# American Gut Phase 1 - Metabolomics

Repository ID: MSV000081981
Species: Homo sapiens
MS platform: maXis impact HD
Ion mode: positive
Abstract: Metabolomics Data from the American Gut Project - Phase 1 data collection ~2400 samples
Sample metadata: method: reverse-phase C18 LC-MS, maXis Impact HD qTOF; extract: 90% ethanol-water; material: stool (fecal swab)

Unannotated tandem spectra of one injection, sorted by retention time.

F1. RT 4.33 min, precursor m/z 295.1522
strong (>30%): 295.1533
medium (5-30%): 83.0540 99.0454 109.1025 135.1139 161.0057 177.0207 235.1254 240.0721 282.0193

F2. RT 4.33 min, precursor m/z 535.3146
strong (>30%): 144.0743 295.2041 329.9935 379.1382 384.9762 448.0886 460.3136 462.3046 490.7502 533.2956

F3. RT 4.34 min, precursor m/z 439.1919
strong (>30%): 439.1939
medium (5-30%): 86.0947 155.0891 259.1329 269.0493 299.1527 353.2101 365.1604 381.1666 387.0733

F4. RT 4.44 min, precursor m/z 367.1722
strong (>30%): 132.0101 151.0767 157.0904 160.1195 225.1456 305.6964 307.1515 308.1698 325.9869 365.1844

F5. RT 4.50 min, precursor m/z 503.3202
strong (>30%): 503.3186
medium (5-30%): 120.1090 205.0521 383.1038 383.1909 413.1501 483.1656 487.0861 498.2752 500.3397

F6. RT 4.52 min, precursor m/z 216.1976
strong (>30%): 174.1866 216.1951
medium (5-30%): 116.9882 155.9767 156.1700 173.9543 174.0791 174.9512 194.0670 201.8699

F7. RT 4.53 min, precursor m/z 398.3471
strong (>30%): 398.3427
medium (5-30%): 396.3255
weak (<5%): 117.0942 123.0398 129.1016 143.1051 289.9464 356.9155 396.1719 396.3593

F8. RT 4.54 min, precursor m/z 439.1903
strong (>30%): 439.1921
medium (5-30%): 119.0868 121.0648 124.0794 219.0837 241.0653 276.1041 350.0442 379.1793 436.2017

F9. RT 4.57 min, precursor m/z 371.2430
strong (>30%): 371.2393
medium (5-30%): 86.0991 239.1734 262.9291 311.1867 339.0116 339.9975 355.2065 369.2005 369.2311

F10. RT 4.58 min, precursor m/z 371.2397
strong (>30%): 371.2399
medium (5-30%): 133.0872 133.1041 151.1115 177.1270 185.0407 213.0296 240.9133 267.9384 320.1416

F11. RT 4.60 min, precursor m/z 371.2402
strong (>30%): 371.2385
medium (5-30%): 76.0193 141.9646 167.9974 237.1430 251.1651 294.0101 329.2005 353.1727 369.2348

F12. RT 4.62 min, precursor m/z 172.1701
strong (>30%): 172.1712
medium (5-30%): 78.9949 88.9541 123.0804 130.0110 147.9443 154.9610 155.0894 167.9521

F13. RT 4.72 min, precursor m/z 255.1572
strong (>30%): 255.1589
medium (5-30%): 81.0687 89.0576 127.1108 131.0867 161.1307 210.0466 213.0557 230.8385 243.9887

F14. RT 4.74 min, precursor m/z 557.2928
strong (>30%): 557.2906
medium (5-30%): 89.0612 175.1454 195.1388 271.0573 297.2382 444.2065 506.1368 540.5856 555.2451

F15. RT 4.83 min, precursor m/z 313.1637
strong (>30%): 313.1616
medium (5-30%): 91.0545 105.0702 143.0014 155.0866 171.0017 177.0089 230.1227 311.1494 311.1725

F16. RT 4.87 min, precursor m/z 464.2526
strong (>30%): 147.1197 387.2042
medium (5-30%): 85.0640 148.1194 189.1663 283.2057 373.1398 385.2174 407.2040 407.2661

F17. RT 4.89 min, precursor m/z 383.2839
strong (>30%): 171.1387
medium (5-30%): 172.1410 365.2553
weak (<5%): 127.1181 130.1544 133.0854 151.0737 343.1303 355.2234 381.1867

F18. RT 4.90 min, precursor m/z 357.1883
strong (>30%): 357.1888
medium (5-30%): 80.9593 93.0697 133.0703 139.0741 157.0668 247.2425 267.8676 270.1964 299.1954

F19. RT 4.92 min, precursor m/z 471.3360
strong (>30%): 171.1392
medium (5-30%): 172.1418 453.3034
weak (<5%): 89.0598 133.0845 177.1131 454.3131 455.3091 469.2003 471.3373

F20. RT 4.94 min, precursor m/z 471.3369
strong (>30%): 171.1386
medium (5-30%): 172.1423 453.3064 454.3070
weak (<5%): 89.0613 133.0869 173.1441 215.1675 469.2089 471.3415

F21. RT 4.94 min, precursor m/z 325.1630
strong (>30%): 325.1611
medium (5-30%): 109.1006 122.0670 183.1378 262.2223 265.1440 266.1453 299.8967 323.1612 323.1911

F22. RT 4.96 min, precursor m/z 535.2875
strong (>30%): 533.2972 535.2852
medium (5-30%): 135.1174 171.1417 177.0922 210.1485 229.1444 325.1998 363.1737 445.2505

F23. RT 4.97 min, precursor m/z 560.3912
strong (>30%): 171.1387
medium (5-30%): 172.1421 541.3591 558.3853
weak (<5%): 89.0606 133.0870 303.2161 419.2231 542.3597 560.3934

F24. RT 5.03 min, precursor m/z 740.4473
strong (>30%): 740.4479
weak (<5%): 172.1420 219.0637 355.1269 391.1434 521.7731 595.3254 621.3264 675.2676 737.4868

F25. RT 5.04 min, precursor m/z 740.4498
strong (>30%): 740.4493
weak (<5%): 171.1357 172.1430 271.1422 343.1103 351.1773 595.3416 596.3292 737.3396 738.7817

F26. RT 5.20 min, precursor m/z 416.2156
strong (>30%): 119.0868
medium (5-30%): 120.0887 135.0816
weak (<5%): 129.0559 136.0836 148.0660 153.0906 235.1691 391.1398 414.1736

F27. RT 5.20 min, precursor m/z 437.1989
strong (>30%): 437.1939
medium (5-30%): 133.0846 226.9728 249.1960 258.9898 353.0874 353.8566 354.0938 396.1556 425.1600

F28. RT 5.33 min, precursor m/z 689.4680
strong (>30%): 345.2415 357.1513
medium (5-30%): 97.0664 271.2050 299.2320 300.2369 346.2465 358.1514 375.1566 669.3109

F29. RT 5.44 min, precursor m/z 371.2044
strong (>30%): 371.2061
medium (5-30%): 165.0711 328.1982 340.1358
weak (<5%): 83.0492 239.1473 310.1851 311.1816 346.2180 347.1963

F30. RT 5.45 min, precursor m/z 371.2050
strong (>30%): 371.2047
medium (5-30%): 171.1141 292.0320 295.2231 313.9471 328.2092
weak (<5%): 149.0863 195.9071 232.1796 338.2009

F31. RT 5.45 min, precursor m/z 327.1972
strong (>30%): 91.0529 105.0716 159.0117 167.1392 171.0097 175.1139 199.0435 325.1967 325.2650
medium (5-30%): 147.1124

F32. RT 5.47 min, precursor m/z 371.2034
strong (>30%): 173.0074 243.0070 251.1973 328.2073 347.2316 371.2053
medium (5-30%): 181.1051 191.1423 260.0060 261.1812

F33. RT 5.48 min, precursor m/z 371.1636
strong (>30%): 371.1641
medium (5-30%): 123.1201 135.0811 227.1277 247.9399 312.1375 328.2025 346.2122 361.7327 369.2257

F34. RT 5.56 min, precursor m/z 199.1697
strong (>30%): 199.1706
medium (5-30%): 81.0734 95.0865 186.0995
weak (<5%): 128.9520 146.9581

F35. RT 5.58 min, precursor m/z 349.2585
strong (>30%): 199.1711
medium (5-30%): 95.0878 200.1739 271.1890
weak (<5%): 85.1026 89.0591 151.1520 211.1679 304.2834 349.2563

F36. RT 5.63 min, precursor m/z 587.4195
strong (>30%): 199.1699
medium (5-30%): 133.0878 200.1735 569.3873 587.4200
weak (<5%): 89.0608 331.2477 419.2260 570.3895 584.2786

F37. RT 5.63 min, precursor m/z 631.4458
strong (>30%): 199.1702
medium (5-30%): 89.0607 177.1136 200.1726 613.4136 631.4474
weak (<5%): 133.0867 463.2559 614.4194 615.4192

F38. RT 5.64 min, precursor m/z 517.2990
strong (>30%): 517.2986
weak (<5%): 184.0730 193.0966 201.1575 311.2045 319.1540 363.1621 440.2738 459.2870 515.3672

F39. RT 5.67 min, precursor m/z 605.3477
strong (>30%): 605.3541
medium (5-30%): 125.0124 163.0405 179.1444 363.1687 423.2656 547.3550 577.2014 603.4133 603.4963

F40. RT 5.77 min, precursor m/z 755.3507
strong (>30%): 753.3655 755.3458
medium (5-30%): 515.2585 573.3146 635.3054 693.3516 695.3179 696.3293 753.4487 753.5015

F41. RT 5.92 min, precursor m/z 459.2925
strong (>30%): 459.2965
medium (5-30%): 363.2088 415.1915 433.1942 457.2802
weak (<5%): 203.1765 243.0181 385.2283 401.2754 457.3103

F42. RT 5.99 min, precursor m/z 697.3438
strong (>30%): 637.3246 695.3543 697.3451
medium (5-30%): 155.0990 552.5381 575.3133 577.2933 635.3446 638.3159 639.3232

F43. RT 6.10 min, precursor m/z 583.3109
strong (>30%): 580.6752 581.3666 583.3123
medium (5-30%): 131.0808 177.1161 463.2689 521.2711 523.2848 581.0099 581.3010

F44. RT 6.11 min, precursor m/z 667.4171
strong (>30%): 89.0619 102.0679 133.0872 144.0783 166.0934 177.1124 291.2279 451.2291 660.0922 665.4251

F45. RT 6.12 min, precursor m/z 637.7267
strong (>30%): 85.1028 89.0598 133.0876 166.0899 177.1101 188.1024 539.2845 632.3835 636.0627 637.7216

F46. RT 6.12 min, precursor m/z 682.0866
strong (>30%): 89.0602 133.0856 177.1111 682.0818
medium (5-30%): 165.0965 188.1048 247.2087 495.2529 674.4142 680.4117

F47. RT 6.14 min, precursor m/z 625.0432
strong (>30%): 622.0283
medium (5-30%): 540.0064 623.0346 625.0347
weak (<5%): 89.0608 133.0867 289.9451 455.9872 475.9981 623.3832

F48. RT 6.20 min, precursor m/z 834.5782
strong (>30%): 227.2016 834.5782
medium (5-30%): 89.0603 133.0869 177.1142 228.2050 832.5482
weak (<5%): 247.2086 639.3576 817.5523

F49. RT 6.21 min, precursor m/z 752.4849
strong (>30%): 752.4857
medium (5-30%): 749.4493 749.9522 750.4542
weak (<5%): 89.0607 133.0860 177.1127 227.2016 551.3053 750.9574

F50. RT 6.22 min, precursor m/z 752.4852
strong (>30%): 752.4851
medium (5-30%): 749.4507 749.9512
weak (<5%): 89.0604 227.2003 228.2044 551.3060 750.4521

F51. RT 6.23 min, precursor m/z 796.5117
strong (>30%): 796.5108
medium (5-30%): 793.4767 793.9814
weak (<5%): 89.0610 133.0879 227.2024 228.2067 595.3264 792.5646 794.4769

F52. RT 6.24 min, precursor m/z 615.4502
strong (>30%): 227.2014
medium (5-30%): 133.0863 228.2042 597.4221 615.4503
weak (<5%): 89.0608 177.1121 229.2097 419.2253 598.4234

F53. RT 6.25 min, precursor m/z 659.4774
strong (>30%): 227.2015
medium (5-30%): 133.0868 228.2051 641.4471 659.4781
weak (<5%): 89.0602 177.1133 229.2076 463.2518 642.4509

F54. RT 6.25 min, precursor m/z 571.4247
strong (>30%): 227.2013
medium (5-30%): 228.2051 553.3945 571.4249
weak (<5%): 89.0607 133.0863 177.1128 229.2087 375.1992 554.3989

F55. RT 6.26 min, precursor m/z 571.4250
strong (>30%): 227.2013
medium (5-30%): 228.2051 553.3961 571.4240
weak (<5%): 89.0604 133.0873 177.1138 229.2076 375.1984 554.3973

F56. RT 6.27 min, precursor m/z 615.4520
strong (>30%): 227.2013
medium (5-30%): 133.0866 228.2045 597.4219 615.4509
weak (<5%): 89.0604 177.1129 419.2250 553.3938 598.4236

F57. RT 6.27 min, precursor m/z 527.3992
strong (>30%): 227.2013
medium (5-30%): 228.2045 509.3684 510.3716
weak (<5%): 89.0596 133.0864 177.1121 229.2078 527.3986

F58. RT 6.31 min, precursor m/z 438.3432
strong (>30%): 227.2019
medium (5-30%): 228.2044 421.3134
weak (<5%): 93.0691 121.0667 133.0857 199.1715 271.2241 422.3193 438.3452

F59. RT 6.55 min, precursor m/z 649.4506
strong (>30%): 649.4539
medium (5-30%): 126.0231 133.0844 145.1051 163.1469 233.1324 471.2677 495.2684 593.3241 646.3875

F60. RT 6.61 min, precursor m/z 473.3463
strong (>30%): 473.3456
weak (<5%): 117.0907 133.0973 147.0644 151.1514 175.1391 231.2106 307.1011 351.2030 471.3353
